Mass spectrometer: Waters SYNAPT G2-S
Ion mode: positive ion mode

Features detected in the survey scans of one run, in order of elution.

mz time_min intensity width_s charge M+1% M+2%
119.079 9.68 3.7e2 18 - - -
135.074 9.68 3.5e2 25 - - -
177.121 9.68 3.5e2 9 - - -
185.111 9.68 3.4e2 17 - - -
193.118 9.68 2.7e2 10 - - -
226.176 9.68 1.8e2 10 - - -
131.923 9.68 1.7e2 16 - - -
111.073 9.68 1.6e2 18 - - -
234.218 9.69 3.3e2 13 - - -
285.288 9.69 2.6e2 6 - - -
211.165 9.69 2.6e2 7 - - -
146.974 9.69 2.5e2 4 - - -
209.113 9.69 2.4e2 6 - - -
251.158 9.69 2.0e2 15 - - -
461.183 9.69 1.7e2 9 - - -
193.154 9.72 5.3e2 14 - - -
261.129 9.72 2.8e2 12 - - -
213.104 9.72 2.4e2 17 - - -
163.144 9.72 1.8e2 12 - - -
135.986 9.72 1.7e2 8 - - -
138.979 9.72 1.5e2 12 - - -
215.100 9.72 1.5e2 12 - - -
172.972 9.73 2.1e2 12 - - -
93.968 9.73 1.9e2 11 - - -
140.985 9.75 3.2e2 38 - - -
337.204 9.75 2.9e2 16 - - -
211.125 9.75 2.8e2 10 - - -
91.047 9.75 2.4e2 12 - - -
97.984 9.75 2.3e2 36 - - -
219.170 9.75 1.9e2 12 - - -
235.128 9.75 1.8e2 9 - - -
265.141 9.75 1.8e2 22 - - -
291.157 9.75 1.6e2 22 - - -
225.087 9.75 1.3e2 17 - - -
209.149 9.77 3.4e2 9 - - -
339.177 9.77 3.2e2 5 - - -
313.163 9.77 2.3e2 16 - - -
111.037 9.77 2.0e2 19 - - -
189.123 9.77 1.9e2 5 - - -
205.119 9.77 1.3e2 8 - - -
145.029 9.78 2.2e2 36 - - -
215.884 9.78 1.5e2 12 - - -
297.216 9.80 4.4e2 9 - - -
397.171 9.80 4.0e2 15 - - -
124.950 9.80 3.5e2 12 - - -
149.054 9.80 3.4e2 38 - - -
162.095 9.80 2.6e2 12 - - -
161.006 9.80 2.0e2 15 - - -
118.079 9.80 1.8e2 10 - - -
317.050 9.82 3.5e2 12 - - -
156.885 9.82 2.3e2 20 - - -
293.113 9.82 2.0e2 11 - - -
172.128 9.87 3.6e2 16 - - -
101.957 9.87 2.3e2 26 - - -
142.977 9.87 1.8e2 18 - - -
251.161 9.89 3.6e2 11 - - -
147.111 9.89 2.9e2 14 - - -
429.247 9.89 2.9e2 8 - - -
96.965 9.89 2.1e2 6 - - -
97.955 9.89 2.0e2 22 - - -
116.970 9.89 1.6e2 7 - - -
337.144 9.89 1.5e2 11 - - -
209.111 9.90 5.1e2 12 - - -
413.273 9.90 4.9e2 10 - - -
343.177 9.90 4.6e2 7 - - -
381.196 9.90 4.5e2 7 - - -
100.503 9.90 3.7e2 10 - - -
231.173 9.90 3.6e2 7 - - -
171.114 9.90 3.0e2 24 - - -
149.127 9.90 3.0e2 15 - - -
173.127 9.90 2.9e2 21 - - -
227.122 9.90 2.7e2 30 - - -
101.053 9.90 2.2e2 42 - - -
191.936 9.90 1.8e2 10 - - -
200.142 9.92 5.0e2 14 - - -
281.170 9.92 4.9e2 5 - - -
357.173 9.92 3.9e2 22 - - -
299.111 9.92 3.5e2 22 - - -
189.158 9.92 3.4e2 24 - - -
161.127 9.92 3.0e2 18 - - -
159.111 9.92 3.0e2 16 - - -
232.887 9.92 2.5e2 10 - - -
145.095 9.92 1.8e2 11 - - -
140.990 9.94 5.4e2 46 - - -
102.084 9.94 4.7e2 7 - - -
138.966 9.94 2.2e2 32 - - -
201.159 9.94 2.1e2 9 - - -
157.077 9.96 5.4e2 9 - - -
87.997 9.96 4.6e2 6 - - -
288.253 9.96 4.1e2 7 - - -
295.196 9.96 3.8e2 7 - - -
673.308 9.96 3.8e2 4 - - -
657.329 9.96 3.2e2 12 - - -
167.981 9.96 2.4e2 13 - - -
225.907 9.96 2.3e2 15 - - -
199.144 9.99 4.9e2 19 - - -
230.887 9.99 3.4e2 81 - - -
107.079 9.99 2.4e2 14 - - -
169.082 9.99 2.4e2 26 - - -
174.122 9.99 2.1e2 14 - - -
213.145 10.00 5.4e2 8 - - -
195.134 10.00 4.8e2 12 - - -
293.109 10.00 2.5e2 11 - - -
414.275 10.00 1.8e2 13 - - -
361.181 10.02 3.9e2 9 - - -
247.166 10.02 2.4e2 12 - - -
558.436 10.05 4.8e2 10 - - -
180.075 10.05 4.2e2 12 - - -
155.064 10.05 3.8e2 11 - - -
284.289 10.05 3.4e2 10 - - -
181.104 10.05 3.0e2 20 - - -
247.129 10.05 2.4e2 11 - - -
425.199 10.05 1.8e2 12 - - -
507.270 10.10 4.5e2 10 - - -
221.148 10.10 4.1e2 30 - - -
291.156 10.10 3.2e2 19 - - -
287.162 10.10 3.2e2 23 - - -
163.142 10.10 3.1e2 36 - - -
121.094 10.10 3.0e2 8 - - -
153.085 10.10 2.4e2 19 - - -
366.207 10.10 2.1e2 11 - - -
337.212 10.10 1.7e2 13 - - -
419.242 10.10 1.3e2 13 - - -
279.157 10.12 3.5e2 9 - - -
611.270 10.12 3.4e2 13 - - -
177.122 10.12 3.2e2 30 - - -
179.059 10.12 2.7e2 36 - - -
143.975 10.12 2.3e2 11 - - -
291.195 10.12 2.2e2 14 - - -
187.000 10.12 1.8e2 11 - - -
253.139 10.14 4.5e2 6 - - -
429.250 10.14 3.5e2 15 - - -
105.063 10.14 2.9e2 10 - - -
92.959 10.14 2.8e2 10 - - -
151.105 10.14 2.7e2 19 - - -
213.106 10.14 2.6e2 27 - - -
125.090 10.14 2.3e2 7 - - -
142.985 10.14 2.2e2 30 - - -
199.092 10.14 1.6e2 12 - - -
556.458 10.17 3.2e2 15 - - -
209.151 10.17 2.7e2 13 - - -
311.165 10.17 2.3e2 8 - - -
261.144 10.17 1.9e2 7 - - -
117.064 10.17 1.8e2 13 - - -
183.109 10.19 4.2e2 20 - - -
267.195 10.19 3.9e2 11 - - -
191.101 10.19 3.2e2 8 - - -
233.114 10.19 2.1e2 30 - - -
217.156 10.19 2.1e2 14 - - -
118.080 10.19 1.9e2 12 - - -
89.933 10.19 1.4e2 11 - - -
440.218 10.20 4.0e2 20 - - -
275.161 10.20 3.2e2 36 - - -
307.189 10.20 2.5e2 18 - - -
181.117 10.20 2.4e2 15 - - -
367.269 10.20 1.7e2 10 - - -
219.053 10.22 3.7e2 16 - - -
265.175 10.22 2.9e2 18 - - -
142.960 10.22 2.6e2 38 - - -
179.139 10.22 2.3e2 13 - - -
93.063 10.22 1.7e2 11 - - -
139.105 10.22 1.2e2 17 - - -
156.037 10.24 4.9e2 35 - - -
295.191 10.24 3.9e2 38 - - -
397.274 10.24 3.5e2 9 - - -
230.243 10.24 2.8e2 32 - - -
144.986 10.24 2.5e2 6 - - -
181.154 10.24 1.9e2 14 - - -
104.063 10.24 1.6e2 23 - - -
263.161 10.29 4.6e2 45 - - -
115.972 10.29 3.0e2 53 - - -
138.967 10.29 2.7e2 18 - - -
293.212 10.29 2.5e2 17 - - -
99.954 10.29 1.9e2 12 - - -
137.035 10.32 5.1e2 22 - - -
273.093 10.32 3.7e2 12 - - -
156.884 10.32 2.7e2 25 - - -
342.189 10.32 1.9e2 21 - - -
313.906 10.32 1.8e2 12 - - -
153.121 10.32 1.3e2 13 - - -
281.099 10.35 5.3e2 17 - - -
175.106 10.35 3.4e2 17 - - -
141.929 10.35 3.2e2 17 - - -
439.215 10.35 3.2e2 10 - - -
145.948 10.35 2.8e2 22 - - -
155.066 10.35 2.7e2 10 - - -
205.155 10.35 2.6e2 24 - - -
327.200 10.35 2.4e2 18 - - -
184.880 10.39 5.3e2 33 - - -
317.137 10.39 4.2e2 12 - - -
217.117 10.39 2.4e2 27 - - -
96.965 10.39 2.3e2 20 - - -
187.143 10.39 2.1e2 15 - - -
245.879 10.39 1.9e2 13 - - -
112.949 10.39 1.7e2 13 - - -
217.881 10.39 1.6e2 14 - - -
366.965 10.41 5.3e2 8 - - -
271.262 10.41 4.2e2 33 - - -
193.155 10.41 3.4e2 28 - - -
729.337 10.41 3.1e2 9 - - -
352.195 10.41 2.9e2 20 - - -
243.080 10.41 2.8e2 21 - - -
317.049 10.41 2.5e2 15 - - -
218.152 10.44 5.1e2 17 - - -
616.482 10.44 3.7e2 12 - - -
197.124 10.44 3.3e2 37 - - -
341.196 10.44 2.8e2 23 - - -
367.211 10.44 2.6e2 16 - - -
167.137 10.44 2.5e2 16 - - -
308.209 10.44 1.9e2 19 - - -
305.213 10.52 4.0e2 10 - - -
303.156 10.52 3.9e2 7 - - -
261.128 10.52 2.5e2 20 - - -
167.981 10.52 2.4e2 20 - - -
171.115 10.52 2.4e2 26 - - -
179.061 10.52 2.4e2 22 - - -
526.832 10.52 2.1e2 8 - - -
91.497 10.52 2.0e2 7 - - -
345.207 10.54 4.7e2 14 - - -
124.949 10.54 1.7e2 12 - - -
537.222 10.55 4.1e2 9 - - -
237.181 10.55 3.7e2 13 - - -
207.134 10.55 3.6e2 14 - - -
365.202 10.55 3.4e2 10 - - -
411.151 10.55 3.2e2 17 - - -
267.192 10.55 2.7e2 14 - - -
316.285 10.58 4.2e2 6 - - -
109.095 10.58 3.7e2 65 - - -
185.111 10.58 3.1e2 27 - - -
191.103 10.58 2.6e2 11 - - -
195.134 10.58 2.1e2 14 - - -
291.157 10.61 4.1e2 8 - - -
223.166 10.61 3.4e2 38 - - -
315.178 10.61 2.6e2 38 - - -
281.173 10.61 2.5e2 8 - - -
259.166 10.61 2.5e2 7 - - -
153.085 10.61 2.2e2 21 - - -
279.192 10.61 1.9e2 22 - - -
250.173 10.63 3.9e2 17 - - -
295.196 10.63 3.7e2 39 - - -
278.094 10.63 3.2e2 14 - - -
159.111 10.63 2.8e2 20 - - -
251.198 10.63 2.8e2 15 - - -
398.170 10.63 2.6e2 14 - - -
91.047 10.63 2.6e2 41 - - -
370.317 10.63 2.5e2 25 - - -
611.268 10.63 1.7e2 10 - - -
535.344 10.65 5.1e2 7 - - -
293.173 10.65 5.1e2 19 - - -
189.159 10.65 3.6e2 9 - - -
105.063 10.65 3.4e2 58 - - -
255.230 10.65 3.1e2 8 - - -
174.121 10.65 1.4e2 10 - - -
261.106 10.67 5.4e2 22 - - -
327.231 10.67 4.3e2 10 - - -
102.947 10.67 3.8e2 28 - - -
408.136 10.67 3.4e2 12 - - -
232.888 10.67 3.1e2 42 - - -
251.196 10.67 2.8e2 22 - - -
155.064 10.67 2.2e2 13 - - -
140.987 10.73 4.9e2 11 - - -
153.121 10.73 4.0e2 8 - - -
127.973 10.73 3.6e2 72 - - -
245.876 10.73 3.5e2 12 - - -
339.160 10.73 3.2e2 12 - - -
429.249 10.73 2.6e2 26 - - -
823.350 10.73 1.5e2 14 - - -
392.162 10.75 3.9e2 17 - - -
137.090 10.75 3.3e2 24 - - -
257.098 10.75 3.2e2 17 - - -
101.951 10.75 2.7e2 8 - - -
217.105 10.75 2.5e2 14 - - -
373.188 10.77 4.0e2 23 - - -
225.909 10.77 3.3e2 25 - - -
413.274 10.77 3.3e2 23 - - -
181.118 10.77 3.0e2 17 - - -
507.271 10.77 2.6e2 12 - - -
145.948 10.77 2.4e2 22 - - -
248.861 10.77 2.2e2 14 - - -
179.135 10.77 2.1e2 16 - - -
311.219 10.77 1.9e2 23 - - -
141.928 10.77 1.7e2 10 - - -
111.038 10.77 1.4e2 11 - - -
281.210 10.79 3.0e2 7 - - -
251.089 10.79 3.0e2 24 - - -
312.329 10.79 2.9e2 20 - - -
213.108 10.79 1.9e2 14 - - -
358.176 10.81 4.8e2 4 - - -
147.111 10.81 3.7e2 31 - - -
197.150 10.81 3.6e2 21 - - -
174.987 10.81 3.4e2 7 - - -
133.969 10.81 3.3e2 22 - - -
265.178 10.81 3.3e2 35 - - -
219.133 10.81 2.8e2 11 - - -
371.229 10.81 2.6e2 34 - - -
344.319 10.81 2.6e2 5 - - -
177.160 10.81 2.5e2 5 - - -
207.169 10.84 5.1e2 14 - - -
415.130 10.84 2.9e2 5 - - -
329.209 10.84 2.9e2 18 - - -
297.166 10.84 2.9e2 15 - - -
398.174 10.84 2.9e2 11 - - -
307.227 10.84 1.9e2 8 - - -
356.300 10.86 5.2e2 51 - - -
449.164 10.86 2.5e2 26 - - -
125.980 10.86 2.5e2 23 - - -
277.215 10.86 2.1e2 34 - - -
329.212 10.86 1.9e2 18 - - -
149.126 10.89 5.3e2 41 - - -
198.182 10.89 4.8e2 9 - - -
327.196 10.89 4.3e2 11 - - -
282.278 10.89 3.8e2 9 - - -
237.181 10.89 3.3e2 13 - - -
309.206 10.89 2.8e2 15 - - -
138.965 10.89 2.8e2 27 - - -
233.070 10.89 2.5e2 14 - - -
240.092 10.89 2.4e2 14 - - -
415.138 10.89 2.0e2 26 - - -
253.215 10.94 4.8e2 12 - - -
184.881 10.94 4.7e2 24 - - -
107.078 10.94 4.2e2 25 - - -
273.164 10.94 3.6e2 14 - - -
408.139 10.94 3.4e2 18 - - -
785.311 10.94 3.3e2 17 - - -
92.960 10.94 3.2e2 49 - - -
153.122 10.94 3.1e2 9 - - -
114.084 10.94 2.6e2 24 - - -
230.244 10.94 2.6e2 20 - - -
199.145 10.94 2.5e2 18 - - -
167.138 10.94 2.5e2 17 - - -
259.168 10.94 2.4e2 11 - - -
125.957 10.94 1.7e2 23 - - -
237.143 10.96 5.1e2 9 - - -
381.263 10.96 4.4e2 9 - - -
317.210 10.96 4.3e2 19 - - -
329.235 10.96 4.3e2 19 - - -
451.164 10.96 4.2e2 38 - - -
309.149 10.96 4.0e2 15 - - -
297.215 10.96 3.2e2 21 - - -
177.122 10.96 2.8e2 7 - - -
355.214 10.96 2.3e2 19 - - -
367.267 10.96 2.3e2 28 - - -
325.237 10.96 2.3e2 10 - - -
193.118 10.96 2.2e2 20 - - -
121.095 11.00 4.5e2 12 - - -
453.220 11.00 4.4e2 23 - - -
195.097 11.00 4.3e2 17 - - -
119.079 11.00 4.0e2 99 - - -
187.142 11.00 2.6e2 31 - - -
170.091 11.03 4.3e2 31 - - -
373.192 11.03 4.3e2 20 - - -
397.239 11.03 3.3e2 13 - - -
163.142 11.03 3.2e2 11 - - -
349.141 11.03 3.1e2 16 - - -
111.962 11.03 3.0e2 79 - - -
413.221 11.03 2.7e2 25 - - -
449.160 11.03 1.6e2 20 - - -
122.957 11.06 5.2e2 37 - - -
323.165 11.06 4.7e2 20 - - -
223.166 11.06 3.3e2 15 - - -
313.906 11.06 3.2e2 36 - - -
221.150 11.06 2.5e2 22 - - -
257.133 11.06 2.5e2 20 - - -
183.958 11.06 2.0e2 16 - - -
365.193 11.09 3.3e2 32 - - -
171.095 11.09 3.1e2 29 - - -
199.176 11.09 2.7e2 28 - - -
189.158 11.09 1.8e2 21 - - -
326.218 11.09 1.8e2 15 - - -
179.060 11.14 3.0e2 36 - - -
185.150 11.14 2.6e2 15 - - -
101.951 11.14 2.2e2 19 - - -
271.168 11.18 5.3e2 25 - - -
145.095 11.18 3.6e2 55 - - -
353.209 11.18 3.6e2 19 - - -
327.254 11.18 2.8e2 11 - - -
179.101 11.18 2.6e2 31 - - -
441.305 11.18 2.5e2 18 - - -
213.142 11.18 2.5e2 19 - - -
250.860 11.18 2.4e2 19 - - -
337.181 11.18 2.2e2 27 - - -
261.128 11.18 2.1e2 19 - - -
123.110 11.21 4.0e2 15 - - -
295.225 11.21 3.7e2 47 - - -
209.091 11.21 3.4e2 17 - - -
115.972 11.21 3.3e2 42 - - -
138.966 11.21 3.2e2 16 - - -
281.172 11.21 3.0e2 19 - - -
248.861 11.21 2.8e2 27 - - -
250.857 11.21 2.5e2 31 - - -
230.246 11.21 2.0e2 25 - - -
203.102 11.21 1.9e2 14 - - -
769.337 11.21 1.7e2 20 - - -
184.880 11.24 4.5e2 42 - - -
109.963 11.24 3.6e2 51 - - -
335.220 11.24 2.7e2 30 - - -
217.883 11.24 2.3e2 22 - - -
213.107 11.27 4.2e2 22 - - -
133.095 11.27 3.9e2 12 - - -
245.880 11.27 3.6e2 26 - - -
